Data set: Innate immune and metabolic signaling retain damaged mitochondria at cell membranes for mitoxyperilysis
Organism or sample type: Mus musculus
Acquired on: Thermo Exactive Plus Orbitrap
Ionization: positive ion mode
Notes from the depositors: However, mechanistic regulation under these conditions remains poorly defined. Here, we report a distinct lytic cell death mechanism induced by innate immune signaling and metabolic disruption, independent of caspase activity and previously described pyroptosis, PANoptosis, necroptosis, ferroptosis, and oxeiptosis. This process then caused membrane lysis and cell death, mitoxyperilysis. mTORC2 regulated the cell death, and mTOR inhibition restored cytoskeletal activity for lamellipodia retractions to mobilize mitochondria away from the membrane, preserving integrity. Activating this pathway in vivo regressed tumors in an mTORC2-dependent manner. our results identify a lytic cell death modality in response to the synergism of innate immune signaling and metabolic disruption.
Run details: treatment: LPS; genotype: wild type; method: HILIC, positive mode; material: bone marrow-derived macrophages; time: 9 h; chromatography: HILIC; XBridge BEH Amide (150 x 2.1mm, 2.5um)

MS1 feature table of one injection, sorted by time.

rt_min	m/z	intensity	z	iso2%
16.32	74.0963	2.3e6	-	-
16.32	213.1458	4.2e5	-	-
16.32	148.0343	3.6e5	-	-
16.32	237.1456	2.5e5	-	-
16.32	293.2442	2.4e5	-	-
16.32	199.0011	2.3e5	-	-
16.35	107.0701	9.7e5	-	-
16.35	749.4902	4.7e5	-	-
16.35	328.9531	4.4e5	-	-
16.35	162.9507	4.1e5	-	-
16.35	263.1361	3.4e5	-	-
16.35	409.9625	3.1e5	-	-
16.35	187.0626	2.9e5	-	-
16.35	280.9533	2.8e5	-	-
16.35	581.9856	2.4e5	-	-
16.39	490.9624	2.7e6	-	-
16.39	246.9505	2.1e6	-	-
16.39	202.0684	1.9e6	-	-
16.39	818.9734	1.6e6	1	-
16.39	746.9990	9.7e5	-	-
16.39	829.0017	7.8e5	-	-
16.39	203.0523	6.6e5	-	-
16.39	105.0205	4.5e5	-	-
16.39	299.0082	4.4e5	-	-
16.39	312.0398	3.4e5	-	-
16.39	413.2656	3.0e5	-	-
16.39	195.1854	2.2e5	-	-
16.39	678.4758	2.1e5	-	-
16.39	433.2414	2.1e5	-	-
16.39	72.0807	2.0e5	-	-
16.43	219.0712	1.2e6	-	-
16.43	518.0143	7.9e5	-	-
16.43	269.1140	7.5e5	-	-
16.43	301.0738	6.7e5	-	-
16.43	844.5201	6.2e5	-	-
16.43	636.9736	5.4e5	-	-
16.43	573.9683	4.1e5	-	-
16.43	666.0002	3.3e5	-	-
16.43	655.9705	3.1e5	-	-
16.43	223.0937	2.9e5	-	-
16.43	804.0208	2.2e5	-	-
16.43	444.9596	2.0e5	-	-
16.47	500.9913	1.9e6	1	-
16.47	736.9705	1.7e6	1	30
16.47	872.4953	4.9e5	1	-
16.47	284.9714	3.3e5	-	-
16.47	419.9913	2.5e5	-	-
16.47	89.5066	2.4e5	-	-
16.47	185.1416	2.3e5	-	-
16.47	102.1276	2.2e5	-	-
16.51	235.0783	6.7e5	-	-
16.51	656.9645	6.0e5	-	-
16.51	345.1000	4.9e5	-	-
16.51	790.9922	4.8e5	-	-
16.51	491.9658	3.9e5	-	-
16.51	526.9628	3.5e5	-	-
16.51	667.4881	2.9e5	-	-
16.51	561.0982	2.7e5	-	-
16.51	554.9713	2.5e5	-	-
16.51	123.0027	2.5e5	-	-
16.51	515.3157	2.0e5	-	-
16.54	408.9590	2.9e6	-	-
16.54	326.9560	1.3e6	-	-
16.54	748.9896	8.7e5	1	-
16.54	707.9892	7.2e5	1	-
16.54	688.9666	5.7e5	-	-
16.54	257.0535	5.6e5	-	-
16.54	836.0076	4.7e5	-	-
16.54	677.9746	4.5e5	-	-
16.54	104.9639	4.1e5	-	-
16.54	184.1024	4.0e5	-	-
16.54	597.5111	3.7e5	-	-
16.54	271.9723	3.3e5	-	-
16.54	84.1234	2.8e5	-	-
16.54	186.9271	2.4e5	-	-
16.54	105.9967	2.1e5	-	-
16.54	432.7638	2.0e5	-	-
16.58	871.9944	9.8e5	1	-
16.58	600.0174	7.2e5	-	-
16.58	455.3120	4.3e5	-	-
16.58	331.0844	3.7e5	-	-
16.58	354.0079	2.9e5	-	-
16.58	639.0130	2.5e5	-	-
16.58	596.4748	2.5e5	-	-
16.58	417.9795	2.3e5	-	-
16.62	720.5143	2.7e6	1	-
16.62	418.9879	1.8e6	-	-
16.62	582.9938	1.5e6	1	-
16.62	107.0701	1.2e6	-	-
16.62	820.9692	7.0e5	-	-
16.62	283.0134	4.9e5	-	-
16.62	567.9879	2.3e5	-	-
16.66	679.5126	1.7e6	-	-
16.66	595.9736	7.8e5	-	-
16.66	666.9880	5.2e5	1	-
16.66	790.4931	5.0e5	-	-
16.66	831.4947	4.5e5	-	-
16.66	529.0228	2.7e5	-	-
16.66	836.5080	2.6e5	-	-
16.66	748.0023	2.4e5	-	-
16.66	139.1228	2.2e5	-	-
16.70	74.0963	2.6e6	-	-
16.70	877.0093	3.6e5	2	-
16.70	708.4905	3.0e5	-	-
16.70	585.4834	3.0e5	-	-
16.70	827.0161	2.9e5	-	-
16.73	235.9934	3.2e6	-	-
16.73	399.9991	2.9e6	1	-
16.73	646.0073	2.4e6	1	-
16.73	728.0098	2.2e6	1	-
16.73	810.0125	1.4e6	-	-
16.73	892.0150	7.8e5	-	-
16.73	268.8817	7.2e5	-	-
16.73	785.5127	7.2e5	-	-
16.73	826.5150	6.7e5	-	-
16.73	744.5117	6.2e5	-	-
16.73	169.9856	5.7e5	-	-
16.73	867.5150	5.3e5	2	-
16.73	333.9908	3.8e5	-	-
16.73	346.9691	3.7e5	-	-
16.73	268.9522	3.3e5	-	-
16.73	186.9280	2.9e5	-	-
16.73	182.9640	2.8e5	-	-
16.73	514.7003	2.0e5	-	-
16.77	830.9933	9.7e5	1	-
16.77	764.0210	5.2e5	-	-
16.77	185.0488	4.6e5	-	-
16.77	104.9638	4.5e5	-	-
16.77	426.2170	4.4e5	-	-
16.77	415.9937	3.4e5	-	-
16.77	409.9626	3.1e5	-	-
16.77	257.1717	2.9e5	-	-
16.77	497.9973	2.6e5	-	-
16.77	84.1235	2.4e5	-	-
16.77	432.7669	2.0e5	-	-
16.81	74.0963	2.6e6	-	-
16.81	638.0103	2.4e6	-	-
16.81	721.0154	1.3e6	-	-
16.81	789.9917	9.7e5	-	-
16.81	795.0070	4.6e5	-	-
16.85	638.5117	8.5e5	-	-
16.85	846.0236	5.9e5	-	-
16.85	244.0784	4.7e5	-	-
16.85	625.9845	4.5e5	-	-
16.85	513.1266	4.0e5	-	-
16.85	772.9694	2.5e5	-	-
16.85	886.0227	2.0e5	-	-
16.88	664.9965	1.3e6	-	-
16.88	335.0937	8.3e5	-	-
16.88	584.9822	7.9e5	-	-
16.88	286.0891	6.8e5	-	-
16.88	682.0184	6.3e5	-	-
16.88	754.0048	4.3e5	-	-
16.88	354.0762	3.6e5	-	-
16.88	713.0046	3.1e5	-	-
16.88	518.0825	2.7e5	-	-
16.88	157.0833	2.4e5	-	-
16.88	185.0879	2.3e5	-	-
16.88	436.0792	2.3e5	-	-
16.88	759.9770	2.2e5	-	-
16.88	637.4758	2.0e5	-	-
16.92	872.0427	3.0e6	1	-
16.92	216.0215	2.0e6	-	-
16.92	327.0505	1.6e6	-	-
16.92	775.5262	1.5e6	2	-
16.92	857.5286	1.5e6	-	-
16.92	898.5313	1.4e6	-	-
16.92	734.5260	1.1e6	2	-
16.92	524.9622	9.2e5	-	-
16.92	817.0305	7.4e5	-	-
16.92	442.9588	6.8e5	-	-
16.92	858.0304	6.7e5	-	-
16.92	606.9648	6.3e5	-	-
16.92	899.0328	5.5e5	-	-
16.92	205.9955	4.7e5	-	-
16.92	652.5237	4.5e5	-	-
16.92	165.1384	4.5e5	-	-
16.92	499.9819	4.0e5	-	-
16.92	193.1697	3.5e5	-	-
16.92	268.9497	3.0e5	-	-
16.92	391.9829	2.5e5	-	-
16.92	171.1490	2.4e5	-	-
16.92	207.9909	2.2e5	-	-
16.92	544.4831	2.0e5	-	-
16.96	816.5286	1.7e6	-	-
16.96	360.9559	1.2e6	-	-
16.96	278.9531	1.0e6	-	-
16.96	770.9684	7.1e5	1	-
16.96	91.6217	6.3e5	-	-
16.96	197.0006	4.6e5	-	-
16.96	110.0199	4.1e5	-	-
16.96	227.9772	4.0e5	-	-
16.96	129.0520	3.5e5	-	-
16.96	144.9820	3.0e5	-	-
16.96	852.9707	2.8e5	-	-
16.96	473.9859	2.4e5	-	-
16.96	196.9505	2.2e5	-	-
17.00	615.0802	2.5e6	-	-
17.00	533.0788	1.6e6	-	-
17.00	287.0694	1.6e6	-	-
